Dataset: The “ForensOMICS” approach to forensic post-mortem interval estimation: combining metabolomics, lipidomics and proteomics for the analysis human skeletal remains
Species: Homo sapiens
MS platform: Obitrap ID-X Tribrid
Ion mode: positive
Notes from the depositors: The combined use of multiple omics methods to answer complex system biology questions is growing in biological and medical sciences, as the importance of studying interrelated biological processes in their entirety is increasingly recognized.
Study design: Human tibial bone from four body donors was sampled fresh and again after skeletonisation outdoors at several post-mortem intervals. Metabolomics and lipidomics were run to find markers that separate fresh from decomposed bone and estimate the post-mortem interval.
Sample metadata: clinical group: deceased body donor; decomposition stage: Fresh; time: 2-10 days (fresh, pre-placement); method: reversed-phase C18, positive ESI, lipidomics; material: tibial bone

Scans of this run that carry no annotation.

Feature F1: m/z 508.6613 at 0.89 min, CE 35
73.0284 | 53.42
89.0599 | 100.00
90.1219 | 42.85
133.0863 | 97.80
154.8859 | 39.62
202.9381 | 39.38
268.2902 | 37.26
461.8157 | 41.50

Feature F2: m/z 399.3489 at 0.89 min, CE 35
91.0897 | 63.82
129.0550 | 100.00
170.2164 | 55.70
203.7612 | 56.94
209.0444 | 52.55
221.0826 | 55.90
227.0444 | 70.42
228.9279 | 75.65
252.8696 | 55.94
258.2177 | 55.20
300.8353 | 76.26
318.8458 | 76.46
383.8026 | 77.73

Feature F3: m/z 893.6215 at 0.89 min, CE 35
94.9505 | 40.01
133.0858 | 72.71
177.1128 | 81.98
201.2392 | 100.00
230.7808 | 72.02
248.2923 | 78.56
276.2694 | 82.37
564.5359 | 87.35
593.3177 | 86.18

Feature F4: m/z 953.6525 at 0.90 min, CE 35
118.1353 | 51.28
121.9603 | 49.87
133.0860 | 92.30
154.0203 | 89.03
211.0347 | 86.16
230.0651 | 83.84
246.9983 | 91.44
330.8503 | 88.53
338.3732 | 78.96
339.9739 | 70.51
373.2254 | 90.29
493.9590 | 97.28
509.4939 | 85.30
565.7725 | 83.34
897.4686 | 100.00

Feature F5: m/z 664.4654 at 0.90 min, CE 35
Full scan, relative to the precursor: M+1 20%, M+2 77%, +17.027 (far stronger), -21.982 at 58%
89.0598 | 19.81
125.0658 | 11.11
133.0860 | 32.96
134.8491 | 9.30
164.9997 | 9.28
172.9230 | 12.22
181.0718 | 9.21
277.2170 | 16.37
297.8054 | 12.27
327.0791 | 13.83
330.0540 | 9.84
496.2697 | 33.15
535.3119 | 11.25
552.3341 | 22.38
608.3944 | 25.51
647.4358 | 22.40
664.4677 | 100.00

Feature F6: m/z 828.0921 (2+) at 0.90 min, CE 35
150.2981 | 8.59
171.6597 | 7.92
173.4542 | 39.65
173.4640 | 100.00
184.0547 | 7.87
200.5199 | 8.39
200.9463 | 8.16
233.4271 | 8.75
308.8783 | 10.51
343.4343 | 10.11
349.9727 | 10.42
413.4819 | 8.78
698.3253 | 9.65
1512.9617 | 10.83

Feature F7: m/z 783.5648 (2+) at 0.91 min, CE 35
133.0855 | 8.83
173.4547 | 32.23
173.4639 | 100.00
191.8535 | 9.64
196.4154 | 8.66
198.2737 | 8.76
205.6561 | 8.79
244.9773 | 9.28
287.0739 | 9.56
338.1291 | 10.38
355.5878 | 9.65
371.5017 | 9.47
415.3607 | 10.08
484.4709 | 9.83
618.1106 | 11.14
1453.0524 | 12.33
1521.0688 | 14.95
1522.0604 | 13.79

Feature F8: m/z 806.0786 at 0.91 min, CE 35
87.0442 | 58.06
89.0598 | 100.00
93.1295 | 36.06
117.0773 | 57.28
120.0920 | 50.73
125.9894 | 64.65
133.0859 | 87.89
140.0076 | 77.10
142.0049 | 64.79
182.8688 | 79.30
390.1568 | 93.65
542.9303 | 95.95

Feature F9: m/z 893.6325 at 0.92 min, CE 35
101.0011 | 43.04
102.8946 | 45.56
116.9917 | 49.83
147.9921 | 58.69
168.9240 | 77.69
186.0754 | 61.43
222.0512 | 67.77
260.1569 | 69.68
383.6509 | 90.87
420.7702 | 79.74
513.5129 | 71.83
787.5461 | 100.00

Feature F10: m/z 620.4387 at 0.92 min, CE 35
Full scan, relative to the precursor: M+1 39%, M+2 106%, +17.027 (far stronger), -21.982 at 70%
75.9985 | 14.79
77.1098 | 16.15
82.9164 | 14.49
87.0441 | 19.73
89.0597 | 53.22
96.1018 | 14.20
98.9826 | 16.21
121.0650 | 17.14
132.8912 | 15.66
133.0859 | 49.17
233.1908 | 31.32
240.7710 | 15.71
277.2173 | 17.14
461.1023 | 16.93
491.2875 | 18.91
527.8624 | 16.80
603.4106 | 46.61
620.4412 | 100.00

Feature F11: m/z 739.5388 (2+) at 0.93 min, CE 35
127.1425 | 13.55
144.9600 | 12.90
153.4185 | 13.42
173.4547 | 43.55
173.4640 | 100.00
180.3815 | 14.29
240.0648 | 15.16
320.1360 | 17.02
381.2983 | 18.23
430.7625 | 19.27
463.4717 | 19.80
477.8432 | 23.68
668.2839 | 17.04
668.3572 | 16.70
686.8083 | 17.81
830.9250 | 18.74
881.4366 | 19.26
1256.7827 | 20.62

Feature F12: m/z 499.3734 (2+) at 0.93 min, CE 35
133.0862 | 20.26
144.2331 | 10.93
144.8066 | 11.97
147.3365 | 15.27
147.3457 | 16.46
147.3557 | 40.67
147.3654 | 35.50
147.3748 | 24.02
155.5666 | 13.13
158.7274 | 11.53
170.2164 | 11.73
173.4589 | 100.00
204.1429 | 12.23
242.1778 | 13.83
252.6346 | 14.53
294.8795 | 23.10
675.7949 | 15.26
809.5292 | 16.11

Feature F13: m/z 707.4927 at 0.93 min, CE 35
89.0603 | 8.78
133.0866 | 7.13
220.7853 | 5.38
277.2184 | 10.22
327.0807 | 17.76
338.7330 | 6.48
369.3553 | 8.04
378.2444 | 5.63
383.1451 | 44.04
386.1841 | 5.18
439.2082 | 63.23
495.2714 | 100.00
520.7862 | 5.42
551.3337 | 49.39
607.3975 | 48.36
626.0915 | 5.56
663.4606 | 72.12
668.7001 | 5.22

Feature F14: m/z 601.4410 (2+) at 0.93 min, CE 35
133.0860 | 41.26
133.4987 | 9.33
134.0893 | 12.70
134.2849 | 9.03
155.4596 | 8.36
166.1850 | 9.65
171.5840 | 10.54
173.4624 | 100.00
177.1124 | 13.87
219.7584 | 11.55
221.1400 | 11.53
239.4077 | 9.73
416.2582 | 22.24
592.9005 | 12.61
807.4938 | 11.93
812.3662 | 11.51
827.5321 | 11.44
1140.8214 | 13.37

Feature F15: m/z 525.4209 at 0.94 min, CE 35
75.9255 | 38.87
89.0598 | 100.00
90.9764 | 41.16
97.9065 | 32.64
133.0861 | 61.72
164.9215 | 42.43
177.1125 | 46.88
264.8767 | 34.42
288.8728 | 35.52
306.8524 | 63.38
318.8334 | 35.45

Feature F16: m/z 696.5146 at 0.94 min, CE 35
87.0441 | 52.49
89.0598 | 100.00
220.0887 | 52.69
236.8484 | 53.37
281.2281 | 63.67
349.1578 | 56.64
387.4257 | 52.34
412.8908 | 51.61
575.9279 | 52.10

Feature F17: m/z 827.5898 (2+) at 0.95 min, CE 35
141.7122 | 9.74
144.1514 | 10.91
144.3596 | 10.74
158.1845 | 11.63
161.9122 | 10.89
165.8183 | 11.35
171.1168 | 11.73
173.4565 | 100.00
173.4661 | 54.98
343.1475 | 15.49
356.9825 | 15.81

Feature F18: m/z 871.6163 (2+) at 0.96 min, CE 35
145.8618 | 9.78
170.1125 | 10.38
173.4581 | 100.00
212.1214 | 10.70
212.7662 | 10.67
229.2122 | 11.38
336.5900 | 14.60
386.6727 | 13.44
422.7331 | 11.77
443.4882 | 12.45
504.2767 | 13.87
613.0115 | 11.89
1011.6159 | 14.14
1174.2166 | 14.81
1520.3608 | 13.29

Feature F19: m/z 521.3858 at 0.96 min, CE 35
83.0856 | 73.24
89.0597 | 88.53
117.8451 | 82.18
185.0507 | 100.00
187.9855 | 82.37
344.0172 | 65.14
405.2571 | 71.92

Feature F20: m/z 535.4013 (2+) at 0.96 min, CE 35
118.2455 | 8.15
133.0860 | 62.79
169.9802 | 10.49
173.4593 | 100.00
173.4684 | 18.88
177.1124 | 30.74
177.7502 | 10.31
189.3601 | 9.64
221.1393 | 23.22
239.8055 | 10.15
269.3576 | 9.81
325.4466 | 10.53
343.6745 | 10.63
357.6644 | 14.33
526.6725 | 11.30
855.5119 | 13.07
891.8837 | 10.26
940.6133 | 11.83

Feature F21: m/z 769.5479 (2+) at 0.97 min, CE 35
133.0860 | 52.73
164.7205 | 11.28
173.4565 | 100.00
173.4660 | 60.11
177.1123 | 37.16
182.7932 | 10.67
199.1257 | 16.41
221.1388 | 16.93
253.4020 | 12.63
283.1769 | 12.02
407.3503 | 11.79
429.5710 | 11.42
474.2681 | 11.33
630.7748 | 12.32
762.8589 | 12.13
787.6746 | 11.52
940.8557 | 17.38
1130.0094 | 14.76

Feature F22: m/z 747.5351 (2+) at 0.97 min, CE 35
133.0860 | 47.14
173.4573 | 100.00
173.4669 | 30.57
177.1124 | 34.91
221.1380 | 12.50
255.1650 | 9.99
287.8921 | 11.63
351.4669 | 10.57
413.2106 | 10.72
562.2397 | 10.57
584.3366 | 11.40
616.0469 | 10.53
695.8616 | 11.49
731.5405 | 12.56
749.0369 | 12.55
903.3538 | 11.86
1043.4761 | 10.68
1084.4844 | 12.34

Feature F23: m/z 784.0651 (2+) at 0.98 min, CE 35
133.0857 | 14.81
147.3465 | 23.24
147.3566 | 62.45
147.3663 | 29.25
147.3757 | 21.48
147.3851 | 18.24
151.2441 | 17.92
158.6170 | 15.87
173.4572 | 100.00
173.4663 | 43.75
203.6785 | 16.70
215.9518 | 21.29
245.4490 | 16.76
253.4451 | 19.81
266.0791 | 19.47
748.6149 | 20.04
753.6099 | 19.58
784.0637 | 29.35

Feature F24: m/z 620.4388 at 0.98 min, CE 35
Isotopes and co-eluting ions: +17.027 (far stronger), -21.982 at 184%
89.0598 | 23.23
90.9449 | 11.32
116.9726 | 10.80
133.0860 | 32.98
177.1125 | 12.73
217.9787 | 9.72
223.1500 | 10.62
233.1900 | 24.21
272.7419 | 11.05
277.2168 | 26.05
380.0854 | 10.69
603.4106 | 19.49
620.4419 | 100.00

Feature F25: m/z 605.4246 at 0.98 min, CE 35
98.0916 | 5.06
397.4869 | 5.76
588.3044 | 5.46
599.5090 | 5.74
605.4247 | 100.00

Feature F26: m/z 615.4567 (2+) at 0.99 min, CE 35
133.0858 | 50.83
147.3430 | 27.27
147.3531 | 42.99
147.3631 | 63.82
147.3727 | 31.81
147.3812 | 20.36
147.3997 | 21.68
173.4549 | 47.41
173.4644 | 100.00
234.1053 | 21.44
240.6902 | 20.03
428.0360 | 22.79
558.5159 | 20.32
625.3593 | 23.19
643.7743 | 22.85
680.4655 | 24.32
1008.6522 | 20.79
1053.3882 | 20.72

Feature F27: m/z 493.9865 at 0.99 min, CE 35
89.0596 | 100.00
274.2499 | 61.62
311.0163 | 77.54
364.0844 | 63.18
372.8586 | 60.25

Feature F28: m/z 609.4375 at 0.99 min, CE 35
76.0168 | 58.50
87.1017 | 52.93
89.0596 | 100.00
133.0862 | 82.52
231.2518 | 63.92
471.0909 | 63.09

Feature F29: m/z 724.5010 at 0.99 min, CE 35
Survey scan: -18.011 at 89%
89.0603 | 96.97
174.8315 | 97.07
259.1473 | 91.85
321.7691 | 100.00

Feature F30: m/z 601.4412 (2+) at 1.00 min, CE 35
117.0908 | 13.48
127.3278 | 12.55
128.4231 | 12.43
131.0704 | 13.07
132.4392 | 12.16
133.0861 | 73.93
155.1003 | 16.35
168.7231 | 14.45
173.4555 | 93.60
173.4651 | 100.00
177.1122 | 31.08
192.3769 | 17.31
217.5674 | 16.52
217.5800 | 15.60
221.1382 | 17.91
261.8099 | 17.35
417.2590 | 27.93
839.5964 | 21.14

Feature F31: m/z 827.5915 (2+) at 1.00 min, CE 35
137.6400 | 6.21
159.3126 | 6.87
173.4540 | 26.17
173.4634 | 100.00
183.9291 | 6.49
347.6217 | 9.65
360.2258 | 8.07
406.0523 | 8.95
411.2165 | 7.40
517.4328 | 8.89
540.0815 | 7.42
706.2068 | 8.57
722.7601 | 9.06
957.1967 | 11.52
988.2672 | 8.94
1419.3948 | 8.30
1603.5950 | 9.17
1609.1426 | 8.69

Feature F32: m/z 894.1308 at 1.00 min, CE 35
102.1290 | 63.48
114.9563 | 55.56
129.0417 | 70.53
147.9657 | 70.30
155.0730 | 83.78
197.8699 | 70.42
197.9074 | 80.96
205.2294 | 82.29
290.8226 | 98.35
321.9861 | 84.72
419.8272 | 93.73
481.1404 | 100.00

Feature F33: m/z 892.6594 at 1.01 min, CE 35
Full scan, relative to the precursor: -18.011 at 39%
109.8667 | 60.21
113.9278 | 60.45
116.0666 | 48.73
146.9762 | 78.08
155.0711 | 73.24
196.1407 | 83.59
233.7746 | 80.37
250.7834 | 100.00
297.2756 | 80.62
310.8039 | 81.64
457.7882 | 81.45
766.7520 | 89.16

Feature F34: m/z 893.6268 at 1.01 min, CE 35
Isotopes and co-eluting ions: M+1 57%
115.0114 | 49.88
115.0352 | 56.20
118.0127 | 51.56
173.1895 | 64.31
227.0955 | 72.80
362.4146 | 81.20
362.6798 | 84.08
395.1031 | 83.15
403.9582 | 87.11
436.0540 | 79.05
453.0924 | 75.05
510.6823 | 77.88
523.5742 | 93.51
566.0102 | 74.22
668.8385 | 79.10
688.7859 | 78.96
752.4073 | 100.00

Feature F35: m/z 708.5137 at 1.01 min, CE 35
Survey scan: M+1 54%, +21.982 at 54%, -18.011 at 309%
87.0445 | 43.55
89.0600 | 80.47
101.1165 | 48.14
133.0867 | 100.00
182.0235 | 42.21
238.2504 | 40.16
240.8395 | 39.94
262.1621 | 42.97
314.6637 | 39.06
353.1252 | 47.05
394.6996 | 45.46
493.4319 | 40.94
555.5613 | 41.24

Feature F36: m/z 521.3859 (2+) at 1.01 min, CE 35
103.2987 | 7.16
105.5682 | 8.74
106.7040 | 10.47
114.8566 | 8.23
120.0713 | 11.65
132.6047 | 10.59
133.0858 | 19.30
137.7987 | 11.46
173.4566 | 100.00
173.4661 | 49.68
195.7352 | 14.70
206.6734 | 13.55
231.7187 | 13.04
269.9081 | 15.97
405.4802 | 13.40
419.8540 | 15.59
801.3388 | 17.99

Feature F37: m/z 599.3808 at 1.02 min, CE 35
89.0598 | 64.89
123.8437 | 53.61
133.0859 | 100.00
177.1126 | 68.65
353.3093 | 60.16
543.8812 | 50.15

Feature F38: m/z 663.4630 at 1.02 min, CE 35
357.8517 | 5.69
383.1434 | 10.97
439.2048 | 23.72
495.2673 | 54.79
551.3297 | 30.88
551.5815 | 5.55
607.3932 | 26.61
663.4651 | 100.00

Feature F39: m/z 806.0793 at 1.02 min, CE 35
89.0598 | 100.00
93.0552 | 30.54
103.9341 | 31.25
115.9111 | 40.65
117.9268 | 44.65
133.0860 | 89.21
197.1441 | 50.73
261.9377 | 60.16
390.1324 | 59.42
408.7874 | 60.84
482.4002 | 58.54
532.9498 | 58.54
535.2088 | 60.21
562.6943 | 56.01
675.5297 | 73.39

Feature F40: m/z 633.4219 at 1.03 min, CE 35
170.0809 | 54.44
269.7500 | 43.38
280.2721 | 44.46
288.1515 | 53.96
348.8562 | 49.61
384.2763 | 48.71
633.4146 | 100.00

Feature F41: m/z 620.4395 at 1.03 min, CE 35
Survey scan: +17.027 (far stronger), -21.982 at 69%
89.0598 | 48.78
131.1680 | 14.22
133.0860 | 29.69
175.0959 | 14.82
232.7796 | 19.37
385.6758 | 19.36
496.1801 | 16.61
603.4103 | 36.72
620.4423 | 100.00

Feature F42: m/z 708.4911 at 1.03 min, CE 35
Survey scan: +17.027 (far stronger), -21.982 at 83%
89.0601 | 11.29
119.9725 | 8.45
133.0869 | 16.63
201.1682 | 8.03
227.2021 | 16.96
233.1917 | 10.42
327.0808 | 11.90
383.1439 | 19.40
439.2070 | 20.13
495.2716 | 42.72
503.9106 | 8.40
510.5192 | 8.67
551.3343 | 33.86
607.3961 | 49.90
663.4601 | 100.00
690.2540 | 8.88
691.4677 | 12.34
708.4999 | 58.15

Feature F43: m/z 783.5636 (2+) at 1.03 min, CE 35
144.5657 | 16.83
147.3388 | 24.90
147.3477 | 22.38
147.3585 | 70.07
147.3681 | 34.16
147.3768 | 23.22
173.4549 | 47.34
173.4644 | 100.00
187.1772 | 17.65
266.8680 | 24.05
281.8657 | 17.22
304.4102 | 23.67
341.4361 | 18.91
361.6124 | 24.15
402.1566 | 17.85
597.5851 | 22.33
1126.4080 | 22.78
1318.0507 | 26.37

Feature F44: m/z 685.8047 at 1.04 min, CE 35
89.0599 | 100.00
90.0350 | 47.63
108.1236 | 41.26
142.0133 | 42.11
308.2674 | 39.36
388.7065 | 43.09
482.5079 | 50.24
564.7529 | 47.05
582.4066 | 56.15

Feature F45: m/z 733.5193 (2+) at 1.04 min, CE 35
130.2460 | 7.84
130.9131 | 7.90
133.0861 | 16.21
144.5239 | 9.03
166.4598 | 8.98
173.4546 | 40.77
173.4641 | 100.00
194.0529 | 10.38
238.6819 | 12.78
239.7296 | 10.55
250.7029 | 10.75
270.7986 | 12.15
405.1656 | 11.46
506.4643 | 12.87
761.8794 | 15.47
810.1545 | 13.39
1213.6630 | 15.83

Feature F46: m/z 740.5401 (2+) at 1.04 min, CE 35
126.8536 | 5.76
133.0862 | 11.18
133.4803 | 5.72
147.1046 | 6.18
150.7128 | 6.05
165.7478 | 7.87
173.4594 | 100.00
208.9886 | 6.74
233.1050 | 6.58
240.3727 | 6.71
305.3383 | 7.18
306.5677 | 7.19
362.8278 | 8.09
456.6447 | 6.99
1434.0079 | 9.74

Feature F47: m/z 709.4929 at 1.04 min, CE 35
89.0602 | 51.61
109.8553 | 28.98
120.9336 | 33.23
131.9140 | 31.32
133.0871 | 54.74
177.1144 | 32.42
207.7582 | 32.30
234.7350 | 34.96
384.1491 | 44.26
388.9723 | 31.30
439.2060 | 40.48
440.2104 | 41.09
495.2707 | 67.72
496.2742 | 100.00
552.3348 | 41.72
566.7609 | 36.84
664.4641 | 98.97
692.4742 | 37.43

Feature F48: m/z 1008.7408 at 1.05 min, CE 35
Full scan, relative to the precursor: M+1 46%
119.9601 | 58.20
169.9412 | 70.46
175.9933 | 72.51
187.8729 | 87.11
425.9946 | 85.84
431.4375 | 95.90
531.6719 | 88.09
544.4055 | 100.00
982.0565 | 92.77

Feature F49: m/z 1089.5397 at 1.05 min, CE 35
131.9880 | 63.53
144.0955 | 60.74
146.0043 | 73.10
155.8447 | 77.78
158.0034 | 69.48
163.0434 | 66.89
183.2086 | 82.86
208.1947 | 83.89
233.7388 | 79.00
302.2998 | 81.20
317.1435 | 90.72
349.2864 | 78.17
534.0245 | 100.00
757.7070 | 96.97

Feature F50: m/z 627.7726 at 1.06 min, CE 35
85.1013 | 39.62
87.0442 | 54.49
89.0597 | 100.00
133.0860 | 96.78
142.8647 | 30.03
177.1123 | 55.57
318.7417 | 30.22
505.2549 | 40.28

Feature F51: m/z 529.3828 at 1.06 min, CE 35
77.9195 | 45.78
89.0598 | 100.00
133.0859 | 61.62
144.9574 | 49.98
286.1072 | 44.87
450.3987 | 51.07

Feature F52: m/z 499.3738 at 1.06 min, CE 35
78.0800 | 32.25
89.0598 | 72.02
97.9445 | 28.10
121.0794 | 40.94
133.0862 | 39.99
164.9207 | 100.00
233.2433 | 36.21
294.8792 | 46.83
303.9486 | 31.69
445.4657 | 33.94
448.4214 | 39.65
478.4362 | 31.27

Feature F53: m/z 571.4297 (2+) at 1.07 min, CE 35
133.0860 | 52.25
134.0893 | 19.48
142.7430 | 8.74
159.0563 | 9.64
173.4542 | 18.54
173.4633 | 100.00
177.1123 | 26.39
179.1211 | 10.77
220.0213 | 10.62
221.6698 | 10.86
232.9085 | 14.89
236.3350 | 11.11
368.8234 | 29.52
371.2283 | 15.78
436.8123 | 13.27
555.4372 | 36.21
905.8909 | 13.38
1089.1682 | 15.14

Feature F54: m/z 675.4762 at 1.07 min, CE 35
89.0598 | 100.00
101.0234 | 31.20
125.9651 | 28.86
133.0861 | 47.02
138.0970 | 33.98
164.9208 | 48.73

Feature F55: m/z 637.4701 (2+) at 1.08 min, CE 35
122.2908 | 6.95
122.7775 | 7.56
125.5767 | 7.25
133.0859 | 10.25
138.5696 | 7.34
142.3691 | 6.67
150.5649 | 6.98
173.3575 | 8.03
173.4583 | 100.00
177.1121 | 9.68
178.3331 | 8.16
189.6484 | 7.95
214.4039 | 8.86
277.8925 | 9.39
364.7566 | 9.14
455.9758 | 10.06
796.8105 | 9.85
1220.7649 | 11.51

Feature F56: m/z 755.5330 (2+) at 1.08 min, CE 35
170.2092 | 12.59
173.4549 | 43.58
173.4643 | 100.00
193.8693 | 11.96
314.2236 | 12.46
322.8261 | 13.84
326.2037 | 15.15
348.0069 | 15.01
419.9988 | 15.10
425.8296 | 14.26
445.5786 | 15.31
479.5621 | 15.20
657.5184 | 14.53
1016.0725 | 15.92
1130.2581 | 14.76
1158.9788 | 15.94
1206.3964 | 14.99
1467.9945 | 15.17

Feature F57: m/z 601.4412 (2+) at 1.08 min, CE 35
133.0860 | 59.81
135.0448 | 13.39
160.2006 | 13.10
173.4608 | 100.00
177.1123 | 31.27
211.7455 | 13.01
282.2417 | 16.70
365.1903 | 14.23
443.0591 | 20.14
472.7932 | 17.93
562.4976 | 15.76
589.3791 | 15.34
605.4085 | 15.22
633.5771 | 16.72
666.0070 | 16.66
923.1740 | 18.27
1009.6111 | 19.47
1121.8406 | 16.11

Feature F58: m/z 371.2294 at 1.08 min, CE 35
80.0438 | 32.69
101.0597 | 65.97
111.8640 | 33.54
147.0652 | 100.00
172.0286 | 36.65
216.9352 | 34.18
227.1285 | 41.43
320.7963 | 40.53

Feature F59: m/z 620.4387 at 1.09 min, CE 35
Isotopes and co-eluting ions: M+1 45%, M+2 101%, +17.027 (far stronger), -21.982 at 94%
89.0597 | 35.67
133.0861 | 23.13
140.8613 | 12.71
141.9652 | 12.39
233.1887 | 14.36
277.2169 | 17.92
359.3213 | 12.01
603.4102 | 24.71
616.3317 | 11.85
620.4424 | 100.00

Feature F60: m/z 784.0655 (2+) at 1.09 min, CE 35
145.6685 | 12.85
170.7646 | 13.12
170.7982 | 11.76
173.4576 | 100.00
173.4665 | 21.84
189.4575 | 13.42
198.0158 | 13.20
303.8410 | 15.12
338.5234 | 16.33
557.0206 | 17.24
587.2224 | 15.25
601.5516 | 14.53
722.7518 | 13.34
807.8026 | 14.34
919.7783 | 17.81

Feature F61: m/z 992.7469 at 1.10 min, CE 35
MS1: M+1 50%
99.0961 | 51.95
102.8915 | 50.68
115.8936 | 51.32
119.1068 | 55.86
144.8824 | 58.01
152.8043 | 70.90
280.9187 | 85.79
334.3396 | 89.06
342.7744 | 88.72
461.6899 | 87.16
506.3911 | 100.00
803.3973 | 97.61
807.8586 | 97.85
965.7258 | 90.33

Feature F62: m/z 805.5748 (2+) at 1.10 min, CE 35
157.7666 | 10.06
173.4627 | 100.00
182.7607 | 11.21
184.7610 | 9.70
209.5595 | 10.26
266.8837 | 11.47
275.5590 | 12.87
319.5888 | 12.56
371.2343 | 12.15
576.1722 | 11.63
627.7414 | 11.11

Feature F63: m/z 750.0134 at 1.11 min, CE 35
89.0054 | 38.79
89.0596 | 100.00
113.9727 | 53.37
133.0859 | 76.12
141.9164 | 66.46
143.8845 | 72.27
236.2979 | 70.21
250.8572 | 72.90
280.7393 | 92.14
312.9596 | 79.83
330.2982 | 73.78
357.3864 | 77.49
383.2333 | 96.78

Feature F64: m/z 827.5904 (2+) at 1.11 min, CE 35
136.8047 | 7.15
141.5400 | 7.90
155.3095 | 7.64
167.5968 | 8.69
173.4606 | 100.00
185.8960 | 8.06
223.9280 | 8.39
268.1305 | 9.81
273.0721 | 9.30
279.3481 | 8.55
321.7931 | 10.29
329.5165 | 8.60
342.1891 | 9.78
527.5765 | 9.29
582.3730 | 11.41
642.6081 | 8.88
712.6903 | 10.71
845.8191 | 9.64

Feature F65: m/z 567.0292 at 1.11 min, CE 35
73.1417 | 13.96
102.4780 | 13.79
147.3369 | 16.32
147.3457 | 19.64
147.3558 | 59.96
147.3658 | 28.91
147.3755 | 20.86
147.3860 | 15.52
160.5070 | 15.84
161.8027 | 15.31
173.4578 | 100.00
202.7019 | 13.31
276.8517 | 14.20
283.5077 | 17.76
294.8789 | 26.10
375.4850 | 14.62

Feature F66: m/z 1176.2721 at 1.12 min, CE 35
138.0787 | 70.07
141.8363 | 67.68
152.9065 | 65.14
154.8026 | 73.49
232.9748 | 97.51
416.2299 | 100.00

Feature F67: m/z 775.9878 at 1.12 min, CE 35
89.0597 | 91.31
102.9031 | 26.66
114.8650 | 29.32
124.1462 | 32.71
131.9881 | 40.41
133.0862 | 100.00
148.8409 | 38.28
177.1118 | 48.12
306.9031 | 44.90
397.3052 | 45.75
470.9970 | 53.91

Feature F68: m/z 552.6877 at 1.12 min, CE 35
89.0597 | 100.00
133.0863 | 43.99
152.8084 | 31.01
231.1108 | 30.03
392.2032 | 39.70
464.0668 | 32.98

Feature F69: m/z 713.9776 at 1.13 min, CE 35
89.0603 | 100.00
122.1354 | 60.01
199.1688 | 61.33
234.7492 | 58.64
278.7696 | 52.49
299.1025 | 59.28
342.8997 | 54.44
385.9761 | 69.38
515.5179 | 58.35
532.6844 | 67.14
575.1843 | 57.28
669.1077 | 69.09
688.4492 | 71.92

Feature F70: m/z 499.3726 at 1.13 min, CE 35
89.0596 | 95.90
133.0860 | 55.96
143.8867 | 38.40
164.9206 | 71.19
177.8094 | 45.58
200.1550 | 39.28
216.0117 | 39.55
294.8794 | 100.00
298.7335 | 40.99
362.8674 | 79.83

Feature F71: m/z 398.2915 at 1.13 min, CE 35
94.9292 | 62.70
136.1463 | 70.17
164.9206 | 100.00
238.0311 | 69.82

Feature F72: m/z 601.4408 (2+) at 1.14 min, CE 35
119.1241 | 4.86
133.0860 | 18.68
165.7564 | 5.51
173.4535 | 16.22
173.4628 | 100.00
175.0397 | 6.52
177.1124 | 10.34
178.1154 | 7.06
184.8323 | 6.20
187.9256 | 6.79
409.1191 | 7.83
409.1506 | 7.18
506.4407 | 7.37
509.9417 | 8.65
585.4441 | 6.50
810.1998 | 8.63

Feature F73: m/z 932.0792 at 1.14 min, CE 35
102.0604 | 43.68
114.8419 | 50.44
117.8373 | 56.30
122.1513 | 64.84
133.0866 | 100.00
164.8383 | 64.11
174.0042 | 79.44
227.7888 | 83.35
242.1146 | 66.65
279.1282 | 86.23
362.3525 | 95.02
392.0637 | 81.84
756.5618 | 86.23

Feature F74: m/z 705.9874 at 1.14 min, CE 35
89.0602 | 100.00
415.8624 | 94.68
555.7556 | 91.26
556.7917 | 89.26
